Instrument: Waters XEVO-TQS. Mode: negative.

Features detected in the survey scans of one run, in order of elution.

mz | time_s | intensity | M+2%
95.128 | 704 | 2.3e6 | -
117.025 | 704 | 2.0e6 | -
141.033 | 704 | 1.7e6 | -
232.519 | 704 | 1.2e6 | -
200.894 | 704 | 9.3e5 | -
232.839 | 704 | 8.3e5 | -
339.045 | 704 | 7.6e5 | -
73.168 | 704 | 5.8e5 | -
226.950 | 704 | 5.2e5 | -
199.037 | 704 | 5.1e5 | -
172.596 | 706 | 1.9e6 | -
208.960 | 706 | 1.7e6 | -
178.870 | 706 | 1.3e6 | -
96.985 | 706 | 4.7e5 | -
116.640 | 709 | 1.7e6 | -
166.962 | 709 | 1.5e6 | -
174.837 | 709 | 1.2e6 | -
140.905 | 709 | 1.2e6 | -
95.320 | 709 | 9.4e5 | -
164.978 | 709 | 6.0e5 | -
155.310 | 709 | 5.8e5 | -
194.748 | 711 | 2.4e6 | -
95.192 | 711 | 2.1e6 | -
140.457 | 711 | 7.0e5 | -
173.813 | 711 | 4.8e5 | -
172.788 | 714 | 3.8e6 | -
141.289 | 714 | 1.4e6 | -
166.834 | 714 | 1.4e6 | -
222.916 | 714 | 1.2e6 | -
159.088 | 714 | 1.0e6 | -
119.009 | 714 | 9.1e5 | -
216.514 | 714 | 6.1e5 | -
61.707 | 714 | 4.4e5 | -
154.734 | 717 | 1.7e6 | -
58.442 | 717 | 8.4e5 | -
62.091 | 717 | 7.4e5 | -
255.118 | 717 | 5.7e5 | -
240.970 | 717 | 5.0e5 | -
140.521 | 717 | 4.9e5 | -
157.231 | 717 | 4.4e5 | -
96.601 | 717 | 4.3e5 | -
197.116 | 719 | 1.9e6 | -
117.409 | 719 | 1.3e6 | -
154.542 | 719 | 1.3e6 | -
195.132 | 719 | 1.3e6 | -
154.670 | 719 | 1.2e6 | -
196.540 | 719 | 1.1e6 | -
117.345 | 719 | 1.0e6 | -
196.796 | 719 | 1.0e6 | -
97.049 | 719 | 8.5e5 | -
336.740 | 722 | 1.3e6 | -
97.241 | 722 | 7.7e5 | -
234.440 | 722 | 6.2e5 | -
116.448 | 722 | 5.4e5 | -
168.115 | 722 | 5.1e5 | -
141.161 | 725 | 1.7e6 | -
140.777 | 725 | 1.5e6 | -
216.771 | 725 | 1.4e6 | -
155.246 | 725 | 1.0e6 | -
336.420 | 725 | 6.0e5 | -
276.820 | 725 | 5.9e5 | -
190.842 | 725 | 4.0e5 | -
118.945 | 725 | 3.9e5 | -
116.961 | 727 | 3.6e6 | -
116.897 | 727 | 2.5e6 | -
73.040 | 727 | 9.5e5 | -
216.578 | 727 | 7.3e5 | -
82.644 | 727 | 6.9e5 | -
204.991 | 727 | 4.6e5 | -
175.093 | 727 | 4.0e5 | -
117.025 | 730 | 3.3e6 | -
116.833 | 730 | 2.1e6 | -
94.616 | 730 | 2.0e6 | -
116.769 | 730 | 1.9e6 | -
232.583 | 730 | 1.2e6 | -
165.234 | 730 | 1.2e6 | -
233.031 | 730 | 1.1e6 | -
167.026 | 730 | 1.0e6 | -
140.585 | 730 | 1.0e6 | -
233.224 | 730 | 8.6e5 | -
191.226 | 730 | 8.4e5 | -
105.756 | 730 | 5.7e5 | -
208.832 | 733 | 1.1e6 | -
121.890 | 733 | 4.2e5 | -
166.770 | 735 | 1.2e6 | -
156.975 | 735 | 7.3e5 | -
293.209 | 738 | 1.1e6 | -
336.548 | 738 | 6.5e5 | -
167.731 | 738 | 5.0e5 | -
117.217 | 740 | 2.7e6 | -
175.221 | 740 | 1.3e6 | -
386.992 | 740 | 7.6e5 | -
254.990 | 740 | 6.0e5 | -
255.054 | 740 | 5.6e5 | -
232.647 | 743 | 1.2e6 | -
117.345 | 743 | 1.2e6 | -
174.773 | 743 | 1.0e6 | -
370.924 | 743 | 6.1e5 | -
198.973 | 743 | 5.7e5 | -
216.514 | 743 | 4.9e5 | -
133.030 | 743 | 4.6e5 | -
141.225 | 746 | 1.2e6 | -
97.113 | 746 | 7.5e5 | -
66.189 | 746 | 6.8e5 | -
234.952 | 746 | 6.8e5 | -
175.029 | 746 | 6.2e5 | -
304.924 | 746 | 6.2e5 | -
94.488 | 748 | 2.0e6 | -
141.353 | 748 | 1.2e6 | -
164.658 | 748 | 6.6e5 | -
337.188 | 748 | 4.8e5 | -
73.168 | 748 | 3.9e5 | -
95.256 | 751 | 1.6e6 | -
194.940 | 751 | 1.3e6 | -
58.442 | 751 | 6.1e5 | -
172.468 | 754 | 1.9e6 | -
195.004 | 754 | 1.3e6 | -
117.281 | 754 | 1.3e6 | -
235.080 | 754 | 1.2e6 | -
196.860 | 754 | 8.3e5 | -
117.089 | 756 | 2.9e6 | -
117.025 | 756 | 2.5e6 | -
119.009 | 756 | 1.4e6 | -
197.052 | 756 | 1.2e6 | -
158.832 | 756 | 8.2e5 | -
221.124 | 756 | 6.8e5 | -
208.640 | 756 | 5.9e5 | -
240.842 | 759 | 3.9e5 | -
233.160 | 762 | 1.5e6 | -
119.137 | 762 | 1.2e6 | -
195.068 | 762 | 1.1e6 | -
173.493 | 762 | 8.8e5 | -
118.817 | 762 | 8.1e5 | -
116.448 | 762 | 8.1e5 | -
255.118 | 762 | 7.9e5 | -
222.980 | 762 | 7.2e5 | -
255.374 | 762 | 4.1e5 | -
150.893 | 762 | 3.2e5 | -
167.218 | 764 | 1.5e6 | -
196.988 | 764 | 1.2e6 | -
174.837 | 764 | 1.2e6 | -
118.561 | 764 | 8.2e5 | -
386.608 | 764 | 5.8e5 | -
195.196 | 767 | 9.8e5 | -
283.286 | 767 | 9.4e5 | -
217.283 | 767 | 8.2e5 | -
194.427 | 767 | 6.4e5 | -
258.959 | 767 | 6.4e5 | -
305.116 | 767 | 6.0e5 | -
96.793 | 767 | 5.1e5 | -
200.573 | 767 | 4.0e5 | -
59.338 | 769 | 3.6e6 | -
203.006 | 769 | 6.4e5 | -
61.963 | 769 | 4.9e5 | -
184.952 | 769 | 4.9e5 | -
175.093 | 772 | 1.4e6 | -
95.320 | 772 | 1.2e6 | -
203.070 | 772 | 9.0e5 | -
156.783 | 772 | 7.2e5 | -
233.031 | 772 | 5.2e5 | -
255.182 | 775 | 9.4e5 | -
196.860 | 775 | 7.7e5 | -
61.899 | 775 | 6.6e5 | -
311.005 | 775 | 5.7e5 | -
154.862 | 777 | 1.4e6 | -
194.491 | 777 | 9.4e5 | -
140.521 | 777 | 4.6e5 | -
96.921 | 780 | 7.5e5 | -
208.960 | 780 | 6.3e5 | -
336.420 | 780 | 6.1e5 | -
166.898 | 783 | 1.9e6 | -
172.404 | 783 | 1.6e6 | -
154.478 | 783 | 1.4e6 | -
232.775 | 783 | 1.3e6 | -
232.455 | 783 | 1.1e6 | -
194.555 | 783 | 1.0e6 | -
166.706 | 783 | 9.2e5 | -
336.804 | 783 | 9.1e5 | -
173.941 | 783 | 3.4e5 | -
95.064 | 785 | 3.3e6 | -
94.680 | 785 | 2.2e6 | -
65.933 | 785 | 1.6e6 | -
166.642 | 785 | 1.4e6 | -
155.118 | 785 | 1.3e6 | -
304.540 | 785 | 4.5e5 | -
178.934 | 785 | 3.8e5 | -
116.704 | 788 | 2.3e6 | -
195.964 | 788 | 6.2e5 | -
158.768 | 788 | 6.2e5 | -
174.005 | 788 | 4.2e5 | -
62.091 | 788 | 3.8e5 | -
173.044 | 790 | 2.2e6 | -
94.616 | 790 | 2.0e6 | -
94.744 | 790 | 1.9e6 | -
292.697 | 790 | 7.9e5 | -
305.116 | 790 | 7.4e5 | -
118.753 | 790 | 5.8e5 | -
292.633 | 790 | 5.3e5 | -
172.916 | 793 | 3.4e6 | -
216.771 | 793 | 1.5e6 | -
